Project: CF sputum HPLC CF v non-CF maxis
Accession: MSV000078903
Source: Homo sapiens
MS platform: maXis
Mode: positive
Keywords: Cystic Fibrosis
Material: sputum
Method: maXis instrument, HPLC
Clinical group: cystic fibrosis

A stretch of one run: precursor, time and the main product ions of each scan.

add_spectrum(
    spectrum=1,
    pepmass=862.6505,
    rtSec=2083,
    ions={520.5078: 100, 264.2684: 53, 521.5104: 37, 502.4972: 18, 522.5131: 10, 265.2710: 9, 282.2776: 8, 844.6174: 8, 503.5063: 6, 490.4972: 5}
)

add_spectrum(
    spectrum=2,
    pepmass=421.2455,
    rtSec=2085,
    ions={146.9819: 100, 321.1429: 93, 221.0548: 70, 147.9840: 18, 322.1465: 15, 222.0587: 15, 141.0894: 15, 203.0453: 13, 204.0438: 8, 323.1536: 8}
)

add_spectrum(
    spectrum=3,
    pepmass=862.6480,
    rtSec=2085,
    ions={520.5087: 100, 264.2684: 48, 521.5110: 31, 502.4966: 17, 522.5148: 7, 265.2708: 6, 282.2786: 6, 844.6107: 5, 538.5162: 5, 490.5003: 4}
)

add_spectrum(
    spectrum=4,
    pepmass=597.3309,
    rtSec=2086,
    ions={158.9600: 100, 104.1071: 66, 226.9541: 57, 595.3417: 53, 104.0487: 31, 105.1108: 31, 408.2448: 31, 557.2866: 31, 595.4442: 30, 362.9278: 29}
)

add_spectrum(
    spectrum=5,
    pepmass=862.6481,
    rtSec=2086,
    ions={520.5079: 100, 264.2675: 43, 521.5112: 34, 502.4981: 17, 522.5121: 8, 265.2710: 7, 844.6130: 6, 503.5039: 5, 490.4948: 4, 282.2782: 4}
)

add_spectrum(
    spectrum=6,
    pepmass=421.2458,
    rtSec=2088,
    ions={146.9820: 100, 321.1445: 81, 221.0555: 56, 203.0445: 17, 419.1844: 13, 141.0895: 12, 322.1470: 12, 419.2355: 8, 377.2075: 7, 222.0610: 5}
)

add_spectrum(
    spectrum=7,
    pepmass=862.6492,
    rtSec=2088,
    ions={520.5083: 100, 264.2675: 53, 521.5098: 41, 502.4968: 19, 265.2704: 9, 522.5143: 8, 538.5148: 5, 282.2809: 5, 252.2673: 5, 844.6154: 4}
)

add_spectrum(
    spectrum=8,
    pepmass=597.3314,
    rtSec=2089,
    ions={184.0710: 100, 104.1082: 73, 226.9502: 73, 305.2473: 53, 181.0064: 49, 259.1182: 49, 582.3239: 47, 281.1136: 45, 595.3433: 45, 81.9945: 43}
)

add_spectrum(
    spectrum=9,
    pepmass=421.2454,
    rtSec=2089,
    ions={146.9815: 100, 321.1430: 75, 221.0552: 60, 203.0447: 23, 322.1503: 16, 419.1786: 11, 204.0490: 10, 120.9654: 9, 141.0902: 8, 147.9834: 6}
)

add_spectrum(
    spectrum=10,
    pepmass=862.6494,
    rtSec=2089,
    ions={520.5073: 100, 264.2675: 39, 521.5102: 33, 502.4995: 17, 265.2706: 14, 503.5016: 8, 522.5143: 7, 282.2784: 6}
)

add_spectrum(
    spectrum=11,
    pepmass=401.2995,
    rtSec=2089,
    ions={98.9842: 100, 340.3646: 41, 184.0684: 36, 311.3068: 33, 398.9110: 30, 153.0180: 28, 354.3665: 28, 121.0074: 27, 198.9976: 27, 283.2683: 27}
)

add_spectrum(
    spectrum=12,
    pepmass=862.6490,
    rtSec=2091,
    ions={520.5086: 100, 264.2689: 41, 521.5119: 29, 502.4962: 14, 522.5160: 9, 265.2712: 8, 844.6120: 6, 503.5024: 5}
)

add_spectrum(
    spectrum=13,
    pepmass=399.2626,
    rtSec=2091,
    ions={143.0139: 100, 199.0682: 73, 124.9975: 71, 296.2990: 54, 315.2127: 49, 331.7817: 49, 135.0020: 41, 253.1048: 41, 151.0129: 39, 261.1221: 37}
)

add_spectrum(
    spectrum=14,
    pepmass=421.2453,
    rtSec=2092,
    ions={146.9821: 100, 321.1437: 87, 221.0549: 78, 203.0439: 29, 141.0889: 18, 120.9660: 11, 148.9864: 9, 322.1494: 9, 419.2446: 7, 323.1462: 6}
)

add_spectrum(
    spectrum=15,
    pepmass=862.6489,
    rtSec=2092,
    ions={520.5070: 100, 264.2693: 52, 521.5123: 44, 502.4990: 16, 265.2707: 11, 522.5109: 9, 503.4981: 7, 538.5117: 5}
)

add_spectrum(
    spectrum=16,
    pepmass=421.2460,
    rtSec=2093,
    ions={146.9821: 100, 321.1447: 83, 221.0555: 69, 203.0457: 23, 222.0571: 10, 419.1817: 9, 141.0880: 9, 322.1497: 7, 204.0478: 6, 241.1801: 6}
)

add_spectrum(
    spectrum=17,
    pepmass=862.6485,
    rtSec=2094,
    ions={520.5084: 100, 264.2685: 50, 521.5117: 38, 502.4987: 22, 503.4995: 11, 265.2718: 10, 522.5135: 10, 282.2796: 8, 845.6323: 6, 844.6127: 6}
)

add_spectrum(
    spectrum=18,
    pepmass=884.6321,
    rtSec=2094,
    ions={815.5306: 100, 421.2335: 76, 226.9498: 71, 430.9052: 68, 548.8333: 68, 530.0956: 62, 614.2652: 62, 683.4745: 62, 131.0717: 59, 411.8801: 56}
)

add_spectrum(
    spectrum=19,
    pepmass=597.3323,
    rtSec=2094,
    ions={184.0746: 100, 595.3287: 92, 435.1816: 66, 105.1059: 51, 419.1911: 51, 168.0676: 47, 337.2686: 47, 362.9269: 47, 517.3700: 47, 181.0544: 45}
)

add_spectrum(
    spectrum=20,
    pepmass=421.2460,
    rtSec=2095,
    ions={146.9818: 100, 321.1448: 70, 221.0548: 49, 322.1457: 25, 203.0443: 20, 141.0885: 11, 419.1813: 8, 120.9668: 6, 222.0588: 6}
)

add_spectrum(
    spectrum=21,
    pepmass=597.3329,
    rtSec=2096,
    ions={184.0746: 100, 104.1058: 63, 177.1090: 37, 105.1094: 33, 226.9468: 31, 365.1397: 25, 595.3517: 25, 138.0554: 20, 168.0676: 20, 328.3035: 20}
)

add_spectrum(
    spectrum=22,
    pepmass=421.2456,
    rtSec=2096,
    ions={146.9821: 100, 321.1419: 80, 221.0542: 64, 203.0441: 22, 322.1505: 17, 141.0879: 7, 222.0604: 7, 277.1179: 6, 419.1792: 5}
)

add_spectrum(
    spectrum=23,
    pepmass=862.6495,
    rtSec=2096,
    ions={520.5083: 100, 264.2680: 50, 521.5107: 41, 502.4976: 19, 265.2720: 12, 503.4992: 11, 522.5130: 10, 282.2790: 7, 844.6153: 5}
)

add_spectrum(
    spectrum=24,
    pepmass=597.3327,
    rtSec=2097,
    ions={226.9516: 100, 184.0746: 65, 104.1079: 52, 595.3466: 49, 185.0750: 38, 379.7535: 35, 595.4002: 31, 125.0027: 30, 435.1807: 27, 207.9989: 26}
)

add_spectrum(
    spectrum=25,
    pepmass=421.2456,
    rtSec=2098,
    ions={146.9824: 100, 321.1449: 73, 221.0553: 61, 203.0456: 20, 322.1488: 15, 419.1830: 12, 141.0910: 10, 222.0558: 9}
)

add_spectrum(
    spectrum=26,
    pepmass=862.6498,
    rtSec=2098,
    ions={520.5080: 100, 264.2689: 55, 521.5120: 33, 502.4998: 20, 265.2716: 18, 522.5140: 10, 503.5069: 6, 844.6100: 6, 490.4947: 6, 282.2782: 4}
)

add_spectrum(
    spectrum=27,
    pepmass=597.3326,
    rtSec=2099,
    ions={226.9560: 100, 104.1076: 94, 435.1817: 62, 120.9659: 57, 595.3464: 57, 331.1699: 53, 184.0701: 51, 271.0976: 49, 338.2838: 49, 595.4995: 49}
)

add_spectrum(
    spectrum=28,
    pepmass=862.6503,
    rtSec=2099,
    ions={520.5082: 100, 264.2676: 50, 521.5114: 35, 502.4964: 15, 265.2714: 11, 503.5056: 8, 522.5179: 7, 844.6113: 6, 282.2787: 5, 465.2545: 4}
)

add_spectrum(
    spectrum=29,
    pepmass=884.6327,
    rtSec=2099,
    ions={421.2301: 100, 226.9478: 82, 422.2361: 54, 362.9224: 42, 474.9419: 42, 419.1746: 40, 127.0537: 37, 614.4433: 37, 135.0019: 35, 242.9264: 35}
)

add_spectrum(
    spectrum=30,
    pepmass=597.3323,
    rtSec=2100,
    ions={595.3441: 100, 104.1041: 51, 105.1119: 47, 184.0720: 41, 226.9514: 41, 152.1534: 22, 123.0807: 21, 133.0823: 21, 265.0139: 21, 335.2270: 21}
)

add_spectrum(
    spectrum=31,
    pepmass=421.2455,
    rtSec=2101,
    ions={146.9825: 100, 321.1428: 84, 221.0548: 68, 203.0455: 19, 141.0892: 11, 322.1466: 10, 419.1830: 7, 247.0712: 7, 120.9673: 5, 164.9939: 4}
)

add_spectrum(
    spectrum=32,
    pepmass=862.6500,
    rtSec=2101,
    ions={520.5088: 100, 264.2685: 45, 521.5115: 41, 502.4976: 21, 265.2713: 10, 522.5165: 9, 282.2777: 8, 503.5001: 8, 844.6103: 6, 538.5172: 6}
)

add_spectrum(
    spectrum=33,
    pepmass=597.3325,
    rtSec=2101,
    ions={595.3428: 100, 594.4777: 60, 435.1937: 47, 261.1508: 37, 101.8900: 34, 226.9507: 34, 236.2339: 34, 295.1066: 34, 436.1871: 34, 264.2571: 32}
)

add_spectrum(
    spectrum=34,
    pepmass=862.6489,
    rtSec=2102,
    ions={520.5078: 100, 264.2686: 47, 521.5118: 32, 502.4976: 15, 282.2770: 11, 522.5161: 9, 503.4985: 9, 265.2686: 7, 844.6099: 5, 252.2669: 5}
)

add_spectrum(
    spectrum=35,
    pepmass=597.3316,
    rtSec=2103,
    ions={595.3531: 100, 184.0722: 72, 104.1064: 70, 435.2003: 67, 226.9498: 58, 158.9609: 55, 264.2733: 42, 158.0860: 36, 254.1622: 30, 299.1781: 30}
)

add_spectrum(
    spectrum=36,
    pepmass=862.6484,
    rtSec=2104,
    ions={520.5076: 100, 264.2685: 49, 521.5132: 35, 502.4970: 13, 265.2715: 12, 282.2822: 8, 844.6172: 7, 522.5162: 6, 503.5045: 6, 247.2397: 5}
)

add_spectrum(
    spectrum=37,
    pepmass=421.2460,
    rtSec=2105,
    ions={146.9815: 100, 321.1432: 93, 221.0553: 53, 203.0444: 21, 419.1812: 18, 322.1452: 16, 141.0890: 10, 222.0606: 6, 164.9920: 6, 120.9673: 5}
)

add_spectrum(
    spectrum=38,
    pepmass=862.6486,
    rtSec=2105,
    ions={520.5083: 100, 264.2693: 50, 521.5116: 36, 502.4973: 19, 265.2710: 12, 503.5021: 8, 282.2777: 8, 522.5148: 7, 844.6126: 5, 504.5069: 4}
)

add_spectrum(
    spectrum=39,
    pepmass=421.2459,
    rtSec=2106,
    ions={321.1441: 100, 146.9819: 92, 221.0547: 54, 203.0454: 24, 322.1474: 11, 419.1825: 8, 141.0889: 8, 222.0592: 7, 120.9686: 5, 241.1766: 4}
)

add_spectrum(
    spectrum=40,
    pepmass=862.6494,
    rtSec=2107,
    ions={520.5082: 100, 264.2682: 45, 521.5099: 44, 502.4961: 21, 522.5115: 10, 265.2711: 10, 503.4989: 7, 844.6111: 6, 282.2801: 5, 504.5184: 5}
)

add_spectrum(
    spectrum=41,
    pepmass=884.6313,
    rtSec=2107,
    ions={421.2308: 100, 362.9258: 41, 487.0882: 37, 395.1594: 30, 520.5129: 28, 226.9515: 27, 472.9040: 27, 484.2767: 26, 422.2440: 25, 430.9201: 25}
)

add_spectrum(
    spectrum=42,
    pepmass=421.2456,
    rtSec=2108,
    ions={146.9821: 100, 321.1437: 89, 221.0555: 70, 203.0439: 19, 322.1451: 13, 141.0883: 11, 222.0593: 7, 419.1841: 5}
)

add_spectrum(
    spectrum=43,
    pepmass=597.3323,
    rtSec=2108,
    ions={435.1860: 100, 226.9508: 65, 184.0748: 54, 104.1069: 51, 453.1924: 48, 436.1948: 45, 267.1251: 38, 106.1151: 35, 120.0383: 35, 313.3269: 33}
)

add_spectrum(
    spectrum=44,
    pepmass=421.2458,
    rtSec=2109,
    ions={146.9816: 100, 321.1437: 82, 221.0547: 60, 203.0446: 15, 322.1467: 14, 141.0895: 9, 222.0580: 8}
)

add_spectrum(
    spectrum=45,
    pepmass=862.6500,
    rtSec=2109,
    ions={520.5086: 100, 264.2681: 49, 521.5118: 42, 502.4992: 18, 265.2712: 11, 282.2772: 8, 844.6110: 6, 522.5133: 6}
)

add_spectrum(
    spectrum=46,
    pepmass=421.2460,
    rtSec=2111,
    ions={146.9818: 100, 321.1440: 85, 221.0544: 55, 203.0440: 23, 322.1439: 8, 141.0891: 7, 147.9846: 6, 222.0601: 6, 419.2374: 6}
)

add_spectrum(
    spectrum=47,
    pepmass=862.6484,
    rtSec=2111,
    ions={520.5081: 100, 264.2685: 55, 521.5117: 49, 502.4977: 15, 265.2712: 13, 503.4980: 9, 522.5152: 9, 465.2568: 7, 844.6094: 6, 282.2777: 5}
)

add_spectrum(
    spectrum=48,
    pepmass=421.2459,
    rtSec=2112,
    ions={146.9815: 100, 321.1434: 81, 221.0553: 64, 203.0450: 23, 322.1474: 16, 222.0580: 8, 141.0900: 6, 120.9653: 6}
)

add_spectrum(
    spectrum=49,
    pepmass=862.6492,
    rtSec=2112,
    ions={520.5089: 100, 264.2686: 47, 521.5120: 41, 502.4977: 19, 522.5126: 11, 844.6147: 9, 503.5035: 7, 465.2549: 7, 265.2708: 7, 282.2775: 6}
)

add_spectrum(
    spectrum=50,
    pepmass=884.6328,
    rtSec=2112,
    ions={421.2334: 100, 339.2028: 42, 422.2535: 42, 133.0869: 40, 502.8844: 38, 379.1065: 37, 566.8989: 37, 185.1542: 33, 362.9356: 32, 615.5089: 32}
)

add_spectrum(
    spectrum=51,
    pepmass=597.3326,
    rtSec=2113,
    ions={595.3509: 100, 104.1050: 92, 226.9534: 72, 184.0773: 68, 342.2634: 60, 421.2340: 57, 178.0998: 48, 316.3219: 40, 435.1892: 40, 108.0882: 37}
)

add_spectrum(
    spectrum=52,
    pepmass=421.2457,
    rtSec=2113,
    ions={321.1436: 100, 146.9820: 86, 221.0552: 64, 203.0454: 18, 322.1465: 11, 141.0890: 9, 222.0575: 7, 164.9929: 4, 241.1769: 4, 120.9656: 4}
)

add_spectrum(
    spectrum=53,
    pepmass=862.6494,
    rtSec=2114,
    ions={520.5080: 100, 264.2688: 52, 521.5115: 35, 502.4988: 19, 265.2710: 10, 465.2580: 9, 844.6098: 7, 522.5181: 6, 282.2811: 5, 504.5057: 5}
)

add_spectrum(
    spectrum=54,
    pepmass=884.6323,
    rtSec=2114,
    ions={242.9285: 100, 421.2302: 86, 341.1720: 75, 422.2382: 75, 489.2201: 71, 226.9555: 68, 402.9395: 68, 651.8527: 68, 538.5109: 64, 614.4586: 57}
)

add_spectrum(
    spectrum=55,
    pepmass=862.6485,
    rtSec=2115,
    ions={520.5080: 100, 264.2684: 39, 521.5106: 32, 502.4988: 14, 522.5137: 9, 265.2711: 8, 282.2777: 6, 503.5049: 6, 844.6113: 5, 465.2578: 5}
)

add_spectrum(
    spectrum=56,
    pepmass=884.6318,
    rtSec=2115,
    ions={421.2299: 100, 422.2574: 47, 157.0901: 45, 362.9178: 45, 433.2109: 45, 444.8622: 45, 483.5200: 43, 423.2262: 41, 464.3517: 41, 226.9471: 39}
)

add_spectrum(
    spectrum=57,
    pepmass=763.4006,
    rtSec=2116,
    ions={421.2329: 100, 422.2356: 20, 184.0731: 14, 365.1364: 10}
)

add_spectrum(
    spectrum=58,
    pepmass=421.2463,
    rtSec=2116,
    ions={146.9818: 100, 321.1445: 83, 221.0551: 54, 203.0443: 15, 322.1470: 14, 141.0891: 7, 222.0580: 5}
)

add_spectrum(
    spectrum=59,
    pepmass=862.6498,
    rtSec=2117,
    ions={520.5080: 100, 264.2683: 33, 521.5107: 24, 502.4994: 16, 265.2707: 6, 844.6094: 6, 282.2790: 5, 522.5175: 4, 503.4989: 4}
)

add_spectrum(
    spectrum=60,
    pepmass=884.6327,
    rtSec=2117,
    ions={421.2307: 100, 226.9546: 35, 165.0910: 27, 420.9023: 27, 746.8715: 25, 184.0710: 23, 421.1079: 23, 614.4464: 23, 746.4966: 23, 353.0988: 22}
)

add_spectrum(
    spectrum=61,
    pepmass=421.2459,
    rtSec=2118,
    ions={146.9821: 100, 321.1440: 89, 221.0546: 60, 203.0452: 22, 322.1478: 14, 141.0887: 12, 120.9673: 5}
)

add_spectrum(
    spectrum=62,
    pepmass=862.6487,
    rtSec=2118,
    ions={520.5080: 100, 521.5128: 40, 264.2689: 40, 502.4983: 19, 265.2716: 10, 282.2788: 8, 844.6249: 7, 522.5132: 6, 503.5030: 5}
)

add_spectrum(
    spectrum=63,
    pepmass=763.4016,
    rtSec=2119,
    ions={421.2329: 100, 422.2361: 21, 365.1361: 12, 184.0731: 9, 321.1457: 5, 423.2390: 4}
)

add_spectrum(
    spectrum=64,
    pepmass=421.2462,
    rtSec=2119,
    ions={146.9820: 100, 321.1440: 72, 221.0554: 58, 203.0445: 23, 322.1464: 10, 141.0876: 8, 222.0580: 6, 120.9663: 5, 147.9847: 5}
)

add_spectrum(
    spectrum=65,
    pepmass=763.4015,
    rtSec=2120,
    ions={421.2333: 100, 422.2362: 18, 184.0745: 10, 365.1353: 10, 361.2361: 4}
)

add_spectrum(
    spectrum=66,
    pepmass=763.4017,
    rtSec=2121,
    ions={421.2333: 100, 422.2356: 23, 184.0725: 10, 365.1344: 10, 321.1437: 6, 361.2353: 5}
)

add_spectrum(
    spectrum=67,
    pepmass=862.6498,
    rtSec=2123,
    ions={520.5074: 100, 264.2682: 40, 521.5104: 35, 502.4988: 14, 503.5006: 7, 844.6175: 7, 282.2769: 6, 265.2726: 6, 522.5182: 5, 845.6170: 5}
)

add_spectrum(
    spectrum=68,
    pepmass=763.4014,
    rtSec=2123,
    ions={421.2325: 100, 422.2367: 28, 184.0727: 25, 365.1355: 14, 361.2323: 8, 423.2345: 7, 226.9513: 5, 321.1422: 5}
)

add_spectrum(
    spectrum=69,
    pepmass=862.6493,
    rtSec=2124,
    ions={520.5092: 100, 521.5121: 41, 264.2680: 39, 502.4964: 15, 265.2718: 10, 522.5127: 8, 503.5013: 7, 282.2777: 6, 844.6118: 5, 252.2692: 5}
)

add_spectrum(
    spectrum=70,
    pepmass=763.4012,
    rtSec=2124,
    ions={421.2326: 100, 184.0736: 25, 422.2364: 20, 365.1362: 9, 361.2302: 7, 226.9507: 5, 321.1429: 5}
)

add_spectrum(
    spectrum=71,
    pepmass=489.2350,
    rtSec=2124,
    ions={421.2328: 100, 321.1445: 44, 422.2341: 29, 146.9832: 25, 221.0545: 13, 322.1474: 10, 203.0472: 9, 318.3170: 7, 247.0652: 6, 423.2381: 6}
)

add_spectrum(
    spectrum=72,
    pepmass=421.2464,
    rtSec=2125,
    ions={146.9824: 100, 321.1439: 87, 221.0555: 66, 203.0447: 21, 322.1478: 9, 141.0890: 8, 222.0587: 5}
)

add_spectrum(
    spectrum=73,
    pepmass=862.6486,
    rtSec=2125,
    ions={520.5086: 100, 264.2684: 47, 521.5123: 43, 502.4980: 18, 522.5163: 9, 503.5033: 8, 265.2708: 7, 490.4989: 6, 844.6208: 5, 421.2288: 4}
)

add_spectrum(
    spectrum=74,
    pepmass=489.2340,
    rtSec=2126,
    ions={421.2344: 100, 321.1439: 56, 146.9827: 20, 422.2330: 19, 221.0552: 14, 203.0427: 10, 318.3111: 10, 155.0140: 7, 320.3195: 5, 295.1058: 5}
)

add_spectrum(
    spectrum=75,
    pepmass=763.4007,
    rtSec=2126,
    ions={421.2340: 100, 184.0734: 28, 422.2352: 18, 365.1374: 11, 361.2357: 6, 423.2400: 6}
)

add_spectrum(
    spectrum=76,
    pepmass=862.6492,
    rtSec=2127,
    ions={520.5080: 100, 264.2682: 53, 521.5123: 47, 502.4977: 23, 265.2705: 11, 522.5151: 8, 399.2535: 8, 503.5051: 6, 282.2807: 6, 490.4991: 6}
)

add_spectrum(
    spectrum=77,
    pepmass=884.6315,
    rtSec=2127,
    ions={421.2357: 100, 487.1949: 13, 226.9479: 12, 545.3502: 10, 614.4622: 10, 335.2123: 10, 557.0424: 9, 669.3226: 9, 223.0659: 9, 321.2559: 9}
)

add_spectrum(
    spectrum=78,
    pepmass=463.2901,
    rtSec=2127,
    ions={199.0729: 100, 292.2365: 63, 399.2564: 59, 461.3052: 52, 299.1724: 50, 193.1212: 48, 226.9524: 48, 221.1341: 46, 227.9532: 46, 227.1314: 43}
)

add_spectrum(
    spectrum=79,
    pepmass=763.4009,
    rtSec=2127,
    ions={421.2329: 100, 422.2351: 25, 184.0726: 19, 365.1356: 15, 226.9534: 5, 423.2365: 5, 321.1452: 4, 366.1389: 4}
)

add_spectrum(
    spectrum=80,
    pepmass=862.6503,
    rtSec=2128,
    ions={520.5087: 100, 264.2691: 41, 521.5121: 35, 502.4977: 16, 265.2708: 10, 844.6129: 9, 522.5162: 8, 282.2808: 7, 503.5031: 6, 504.5092: 5}
)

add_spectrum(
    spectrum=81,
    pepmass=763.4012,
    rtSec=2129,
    ions={421.2333: 100, 422.2375: 22, 365.1359: 18, 184.0729: 16, 366.1371: 4}
)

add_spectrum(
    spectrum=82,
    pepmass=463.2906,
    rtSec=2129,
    ions={133.0869: 100, 144.0729: 65, 397.2370: 65, 305.0317: 63, 177.1158: 60, 211.2254: 57, 299.1614: 57, 399.2519: 57, 178.1104: 55, 329.1360: 55}
)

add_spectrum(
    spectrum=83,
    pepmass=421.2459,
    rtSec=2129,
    ions={146.9823: 100, 321.1439: 94, 221.0553: 64, 203.0436: 26, 141.0898: 12, 322.1481: 9, 164.9922: 5, 147.9867: 5, 120.9673: 5, 323.1471: 4}
)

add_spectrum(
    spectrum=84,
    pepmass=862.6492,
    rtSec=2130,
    ions={520.5083: 100, 264.2683: 51, 521.5114: 45, 502.4993: 19, 265.2719: 13, 503.5032: 10, 522.5099: 9, 844.6109: 8, 282.2780: 7, 504.5117: 4}
)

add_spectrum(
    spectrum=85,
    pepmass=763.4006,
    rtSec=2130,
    ions={421.2319: 100, 184.0737: 25, 422.2370: 22, 365.1351: 20, 321.1442: 5, 366.1422: 4}
)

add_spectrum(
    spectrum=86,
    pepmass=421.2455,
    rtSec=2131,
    ions={146.9817: 100, 321.1423: 59, 221.0551: 44, 322.1456: 26, 203.0442: 15, 419.1801: 13, 419.2372: 12, 377.1990: 8, 164.9894: 8, 120.9634: 5}
)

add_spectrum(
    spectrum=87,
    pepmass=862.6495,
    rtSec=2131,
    ions={520.5075: 100, 264.2678: 59, 521.5115: 42, 502.4977: 21, 522.5096: 11, 265.2714: 8, 503.5019: 7, 844.6215: 5, 282.2798: 5}
)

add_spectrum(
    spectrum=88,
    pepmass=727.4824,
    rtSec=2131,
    ions={339.2870: 100, 723.4991: 63, 340.2894: 57, 164.0076: 55, 724.4946: 51, 725.4879: 48, 184.0726: 37, 149.1343: 28, 547.3506: 27, 667.4820: 27}
)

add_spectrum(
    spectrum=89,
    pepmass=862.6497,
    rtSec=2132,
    ions={520.5072: 100, 264.2687: 42, 521.5109: 37, 502.4989: 18, 265.2716: 10, 522.5143: 9, 282.2807: 9, 844.6084: 5, 490.4957: 4, 538.5156: 4}
)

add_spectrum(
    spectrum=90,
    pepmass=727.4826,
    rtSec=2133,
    ions={339.2921: 100, 164.0083: 87, 542.4875: 72, 667.4887: 71, 340.2960: 63, 725.5510: 55, 146.9796: 38, 226.9567: 38, 120.9687: 37, 681.4783: 35}
)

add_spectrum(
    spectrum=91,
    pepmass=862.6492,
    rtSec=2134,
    ions={520.5082: 100, 264.2678: 42, 521.5121: 35, 502.4974: 18, 265.2723: 9, 503.4964: 7, 522.5126: 6, 844.6174: 5, 282.2825: 5, 490.4948: 4}
)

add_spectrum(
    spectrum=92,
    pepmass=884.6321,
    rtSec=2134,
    ions={614.4452: 100, 184.0767: 87, 362.9241: 87, 726.5336: 83, 352.2922: 80, 226.9473: 77, 159.0949: 73, 611.9069: 73, 817.5134: 73, 881.9462: 73}
)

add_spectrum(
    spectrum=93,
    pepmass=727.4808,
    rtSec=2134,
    ions={339.2884: 100, 184.0735: 51, 724.5008: 51, 164.0091: 50, 667.4861: 50, 365.1392: 49, 666.4921: 49, 226.9504: 47, 723.4866: 36, 265.2534: 31}
)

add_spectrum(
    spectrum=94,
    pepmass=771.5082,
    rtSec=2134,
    ions={184.0736: 100, 226.9515: 29, 362.9256: 23, 185.0760: 9, 146.9813: 7, 158.9653: 7, 430.9195: 6, 563.5465: 6, 710.5226: 4}
)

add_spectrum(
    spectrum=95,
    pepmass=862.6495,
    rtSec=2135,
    ions={520.5093: 100, 264.2685: 42, 521.5120: 35, 502.4984: 20, 265.2715: 13, 844.6097: 9, 503.5048: 6, 282.2798: 5, 522.5143: 4, 859.5308: 4}
)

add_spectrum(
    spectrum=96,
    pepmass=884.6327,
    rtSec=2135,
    ions={352.2776: 100, 270.9765: 79, 417.2640: 76, 239.1732: 73, 175.0934: 67, 410.2155: 64, 466.3249: 64, 558.3385: 64, 242.9328: 61, 387.8429: 58}
)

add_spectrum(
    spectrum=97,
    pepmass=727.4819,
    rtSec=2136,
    ions={339.2906: 100, 184.0744: 87, 542.4937: 73, 666.4718: 58, 164.0070: 54, 723.4927: 47, 667.4899: 44, 724.5380: 41, 120.9673: 40, 340.2901: 39}
)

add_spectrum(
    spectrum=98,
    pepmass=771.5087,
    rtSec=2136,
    ions={184.0741: 100, 185.0756: 10, 362.9256: 10, 226.9519: 9, 430.9120: 8, 768.5759: 4}
)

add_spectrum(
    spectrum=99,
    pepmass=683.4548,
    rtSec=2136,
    ions={680.4670: 100, 226.9488: 93, 366.1328: 83, 341.2639: 67, 365.1384: 67, 681.4617: 67, 411.0937: 65, 614.4512: 65, 337.2322: 61, 250.2536: 54}
)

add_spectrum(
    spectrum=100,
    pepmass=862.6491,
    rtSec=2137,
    ions={520.5088: 100, 521.5120: 52, 264.2684: 50, 502.4980: 21, 503.4975: 13, 265.2747: 10, 844.6166: 9, 282.2788: 6, 522.5144: 5, 845.6202: 4}
)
